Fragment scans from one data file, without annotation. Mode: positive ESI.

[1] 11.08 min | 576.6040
267.283:116 270.317:999 271.320:319 272.024:37 574.570:40

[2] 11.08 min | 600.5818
598.566:35 600.589:999

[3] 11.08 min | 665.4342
117.093:224 125.102:272 133.089:500 133.092:210 227.132:231 289.245:286 389.188:196 474.250:196 495.330:196 511.365:231 584.465:214 584.468:596 584.472:245 584.476:740 584.484:999 585.481:575 589.438:203 631.419:220 663.500:238 665.427:865 665.431:324 665.435:810

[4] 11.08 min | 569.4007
117.069:124 121.064:114 165.165:108 227.061:87 373.249:85 375.236:98 395.309:156 414.263:130 512.398:144 526.063:80 536.437:126 545.456:133 546.106:82 547.421:133 548.412:78 564.441:126 567.136:180 567.381:101 567.392:78 569.400:240 569.404:999 569.407:450

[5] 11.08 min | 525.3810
97.102:36 103.039:44 107.089:18 130.161:36 130.163:49 141.162:32 221.159:31 237.184:27 292.236:25 327.216:24 327.268:36 328.209:22 351.295:26 371.167:18 469.095:19 483.069:18 504.222:21 511.304:34 525.375:695 525.379:999 525.382:196 525.386:207

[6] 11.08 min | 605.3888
163.076:722 177.127:999 177.129:663 177.132:514 190.121:504 207.105:475 219.142:485 261.154:445 290.175:465 333.198:514 369.996:415 375.910:752 387.015:475 417.254:445 444.026:816 500.793:495 531.296:628 567.313:460 591.892:529 601.139:490 605.382:411 605.390:450

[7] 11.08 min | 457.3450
163.042:504 286.114:273 306.255:377 315.183:268 333.408:292 362.174:141 365.148:264 369.251:466 371.164:52 395.218:259 411.322:207 441.323:189 441.326:259 457.347:999 457.351:749

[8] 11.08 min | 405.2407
103.058:228 103.060:311 104.065:255 119.087:187 119.088:214 150.093:166 150.095:205 168.099:205 181.099:199 196.114:338 261.146:246 283.261:276 283.266:187 284.275:199 324.236:193 363.200:303 379.109:249 390.220:211 390.223:753 390.230:297 405.237:409 405.246:999

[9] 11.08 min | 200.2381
116.142:15 116.146:49 116.147:25 200.236:420 200.238:839 200.241:999

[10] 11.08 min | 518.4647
95.087:352 97.107:280 107.089:362 108.082:328 109.103:449 171.112:405 211.182:294 227.132:304 227.201:348 245.137:275 246.136:299 309.280:265 309.283:265 309.288:275 313.272:285 313.281:261 371.170:299 438.165:338 456.176:275 483.371:999 518.465:512 518.472:666

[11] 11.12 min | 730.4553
105.070:287 105.072:756 107.053:261 133.087:345 133.089:256 149.061:310 149.063:327 163.112:539 219.177:305 219.187:270 235.159:314 305.178:460 379.180:265 441.027:331 489.177:256 618.312:305 629.102:248 694.438:252 730.448:999 730.453:866 730.457:256 730.461:336

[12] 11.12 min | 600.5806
130.163:156 270.317:260 294.303:132 449.370:102 530.433:95 578.402:91 588.571:69 588.583:102 588.644:202 589.584:89 589.599:46 592.573:39 593.435:19 595.257:59 597.538:95 599.080:26 600.574:312 600.578:370 600.582:592 600.586:999 600.589:340

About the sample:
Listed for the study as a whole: Penicillium atramentosum, Vibrio cholerae O1 biovar El Tor
Acquired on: timsTOF fleX
Preparation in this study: LC-TIMS-MS/MS and MALDI-TIMS-qTOF imaging on a timsTOF fleX; samples at 1 mg/mL in methanol.
Method: timsTOF fleX
Title: TIMSCONVERT Raw Data LC-TIMS-MS/MS MALDI-TIMS-qTOF-DD MAALDI-TIMS-qTOF-IMS
